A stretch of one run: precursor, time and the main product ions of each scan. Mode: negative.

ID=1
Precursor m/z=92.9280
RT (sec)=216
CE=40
#mz	Relative intensity
65.0146	59
66.0097	21
92.9281	1000
$$$$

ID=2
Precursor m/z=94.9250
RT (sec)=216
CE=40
#mz	Relative intensity
76.9700	11
94.9251	1000
$$$$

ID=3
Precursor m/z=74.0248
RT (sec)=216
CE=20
#mz	Relative intensity
74.0249	1000
$$$$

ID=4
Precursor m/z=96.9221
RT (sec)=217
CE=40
#mz	Relative intensity
78.9591	1000
96.9222	478
$$$$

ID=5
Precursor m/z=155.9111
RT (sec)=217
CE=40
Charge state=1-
#mz	Relative intensity
61.9884	1000
114.0558	31
155.9111	592
$$$$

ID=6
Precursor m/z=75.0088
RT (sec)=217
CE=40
#mz	Relative intensity
58.0507	9
72.9932	34
75.0088	1000
$$$$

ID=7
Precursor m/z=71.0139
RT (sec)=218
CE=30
#mz	Relative intensity
56.6148	22
71.0139	1000
$$$$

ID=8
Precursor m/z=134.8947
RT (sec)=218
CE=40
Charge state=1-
#mz	Relative intensity
66.0097	7
92.0254	7
99.9259	42
134.8948	1000
$$$$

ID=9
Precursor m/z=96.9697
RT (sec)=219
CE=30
#mz	Relative intensity
69.0347	265
78.9591	1000
96.9697	887
$$$$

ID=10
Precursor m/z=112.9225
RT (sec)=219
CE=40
#mz	Relative intensity
57.0345	31
68.9958	1000
85.0295	99
112.9225	110
$$$$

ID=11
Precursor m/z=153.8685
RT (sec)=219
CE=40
#mz	Relative intensity
88.0003	20
112.0522	25
153.8689	1000
$$$$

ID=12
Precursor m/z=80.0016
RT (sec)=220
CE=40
#mz	Relative intensity
65.7178	23
80.0016	1000
$$$$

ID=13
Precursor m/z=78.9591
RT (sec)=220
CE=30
#mz	Relative intensity
50.9208	167
53.0446	138
56.0834	146
63.9624	149
78.9593	1000
$$$$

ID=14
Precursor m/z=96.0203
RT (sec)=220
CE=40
#mz	Relative intensity
55.3999	20
55.6603	19
58.4269	19
68.0142	44
68.8763	19
71.7911	22
78.4678	20
83.6715	23
96.0204	1000
$$$$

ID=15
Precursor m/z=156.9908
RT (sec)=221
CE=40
#mz	Relative intensity
59.0139	1000
112.9226	98
$$$$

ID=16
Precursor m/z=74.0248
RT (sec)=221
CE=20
#mz	Relative intensity
74.0247	1000
$$$$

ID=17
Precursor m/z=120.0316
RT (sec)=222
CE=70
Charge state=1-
#mz	Relative intensity
81.6824	1000
$$$$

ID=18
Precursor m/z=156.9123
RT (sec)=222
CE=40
#mz	Relative intensity
59.0138	1000
112.9225	23
$$$$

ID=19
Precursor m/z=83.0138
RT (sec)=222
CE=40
#mz	Relative intensity
55.0190	1000
83.0136	594
$$$$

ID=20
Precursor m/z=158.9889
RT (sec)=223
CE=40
#mz	Relative intensity
59.0139	1000
61.0181	56
114.9203	75
$$$$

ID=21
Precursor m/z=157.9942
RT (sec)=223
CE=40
#mz	Relative intensity
59.0138	1000
60.0172	966
$$$$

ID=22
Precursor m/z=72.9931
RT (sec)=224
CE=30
#mz	Relative intensity
51.3653	93
72.9932	1000
$$$$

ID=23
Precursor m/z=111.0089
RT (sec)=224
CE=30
#mz	Relative intensity
68.0255	349
81.0348	280
111.0092	1000
$$$$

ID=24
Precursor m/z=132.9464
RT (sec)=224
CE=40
#mz	Relative intensity
59.0139	1000
132.9470	43
$$$$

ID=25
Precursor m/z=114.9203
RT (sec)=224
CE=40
#mz	Relative intensity
59.0140	228
68.9960	56
114.9202	1000
$$$$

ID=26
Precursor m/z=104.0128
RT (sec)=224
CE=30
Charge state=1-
#mz	Relative intensity
52.7658	470
75.0088	1000
90.5987	466
91.2352	467
92.2322	458
94.4259	501
$$$$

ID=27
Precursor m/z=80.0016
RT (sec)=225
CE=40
#mz	Relative intensity
54.3899	22
78.1705	19
80.0017	1000
$$$$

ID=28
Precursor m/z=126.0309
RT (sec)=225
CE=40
#mz	Relative intensity
54.8295	102
55.0303	165
61.7299	94
64.3373	99
65.2712	106
68.7253	107
83.1308	108
126.0309	1000
$$$$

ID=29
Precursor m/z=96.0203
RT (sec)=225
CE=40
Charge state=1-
#mz	Relative intensity
59.1689	69
67.5241	71
71.1179	66
96.0203	1000
$$$$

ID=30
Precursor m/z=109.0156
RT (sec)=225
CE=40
#mz	Relative intensity
60.9929	74
66.0100	130
109.0157	1000
$$$$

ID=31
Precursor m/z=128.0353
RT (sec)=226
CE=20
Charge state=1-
#mz	Relative intensity
84.0455	7
128.0354	1000
$$$$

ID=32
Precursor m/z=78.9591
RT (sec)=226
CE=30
#mz	Relative intensity
57.9894	153
78.9590	1000
$$$$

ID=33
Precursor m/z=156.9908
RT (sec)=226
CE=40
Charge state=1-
#mz	Relative intensity
59.0139	1000
$$$$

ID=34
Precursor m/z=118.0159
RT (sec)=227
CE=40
#mz	Relative intensity
65.0142	25
66.0099	47
72.0092	46
74.0247	1000
90.0096	218
118.0156	555
$$$$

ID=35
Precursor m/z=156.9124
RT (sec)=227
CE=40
#mz	Relative intensity
59.0138	1000
$$$$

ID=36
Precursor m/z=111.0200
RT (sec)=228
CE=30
#mz	Relative intensity
69.0529	72
111.0201	1000
$$$$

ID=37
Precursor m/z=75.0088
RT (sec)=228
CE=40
#mz	Relative intensity
51.8373	39
61.4359	35
75.0088	1000
$$$$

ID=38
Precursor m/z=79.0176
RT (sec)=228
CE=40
#mz	Relative intensity
51.3399	95
54.7560	94
79.0177	1000
$$$$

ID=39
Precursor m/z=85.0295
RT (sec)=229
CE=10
#mz	Relative intensity
57.0345	279
85.0297	1000
$$$$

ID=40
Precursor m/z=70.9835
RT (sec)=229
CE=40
#mz	Relative intensity
70.9835	1000
71.0137	564
$$$$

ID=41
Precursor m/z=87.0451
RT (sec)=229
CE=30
#mz	Relative intensity
87.0087	1000
$$$$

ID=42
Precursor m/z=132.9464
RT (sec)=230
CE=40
#mz	Relative intensity
59.0139	1000
66.0098	93
79.0560	69
81.9108	59
$$$$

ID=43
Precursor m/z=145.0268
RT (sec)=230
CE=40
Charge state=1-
#mz	Relative intensity
61.9085	59
66.0097	1000
92.0128	163
117.0209	87
118.0162	282
119.0235	322
145.0260	323
$$$$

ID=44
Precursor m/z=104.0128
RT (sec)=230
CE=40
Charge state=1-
#mz	Relative intensity
58.9402	38
59.9990	41
84.4057	41
96.6265	40
104.0129	1000
$$$$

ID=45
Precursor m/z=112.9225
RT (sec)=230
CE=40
#mz	Relative intensity
68.9958	1000
85.0297	30
112.9227	161
$$$$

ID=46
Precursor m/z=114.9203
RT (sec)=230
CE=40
#mz	Relative intensity
59.0140	406
64.7170	91
82.3333	77
82.6419	84
114.9205	1000
$$$$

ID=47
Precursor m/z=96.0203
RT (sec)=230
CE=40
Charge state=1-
#mz	Relative intensity
56.4692	70
96.0203	1000
$$$$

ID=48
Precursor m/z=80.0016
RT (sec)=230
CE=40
#mz	Relative intensity
59.0915	23
80.0016	1000
$$$$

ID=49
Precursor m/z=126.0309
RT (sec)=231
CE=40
#mz	Relative intensity
55.0304	264
100.1787	126
122.0340	124
126.0312	1000
$$$$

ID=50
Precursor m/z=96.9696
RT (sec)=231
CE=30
#mz	Relative intensity
69.0347	331
78.9591	1000
96.9697	724
$$$$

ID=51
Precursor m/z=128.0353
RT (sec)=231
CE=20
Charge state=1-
#mz	Relative intensity
84.0457	7
128.0354	1000
$$$$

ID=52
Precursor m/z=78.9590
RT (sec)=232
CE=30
#mz	Relative intensity
78.9592	1000
79.0177	196
$$$$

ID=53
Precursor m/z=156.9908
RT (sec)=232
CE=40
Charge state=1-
#mz	Relative intensity
59.0139	1000
$$$$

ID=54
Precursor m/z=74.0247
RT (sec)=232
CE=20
#mz	Relative intensity
74.0248	1000
$$$$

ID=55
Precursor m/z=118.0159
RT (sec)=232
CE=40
#mz	Relative intensity
72.0091	61
74.0247	1000
90.0097	49
118.0157	155
$$$$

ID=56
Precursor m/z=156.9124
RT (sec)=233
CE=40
#mz	Relative intensity
59.0139	1000
$$$$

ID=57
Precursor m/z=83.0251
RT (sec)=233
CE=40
#mz	Relative intensity
68.0017	54
71.7006	51
78.1749	41
83.0251	1000
$$$$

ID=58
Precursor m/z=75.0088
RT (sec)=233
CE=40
#mz	Relative intensity
72.9932	33
75.0088	1000
$$$$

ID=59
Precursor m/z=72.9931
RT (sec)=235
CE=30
#mz	Relative intensity
66.1091	165
72.9931	1000
$$$$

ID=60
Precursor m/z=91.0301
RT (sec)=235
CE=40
#mz	Relative intensity
50.0038	273
61.7951	68
62.3555	68
64.0192	83
67.2869	61
91.0301	1000
$$$$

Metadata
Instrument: Thermo Orbitrap Exploris 120
Sample: run type: pooled QC; chromatography: HILIC; Atlantis Premier BEH Z-HILIC Column (2.1 × 100 mm, 1.7 μm); material: Tumor cells
Study: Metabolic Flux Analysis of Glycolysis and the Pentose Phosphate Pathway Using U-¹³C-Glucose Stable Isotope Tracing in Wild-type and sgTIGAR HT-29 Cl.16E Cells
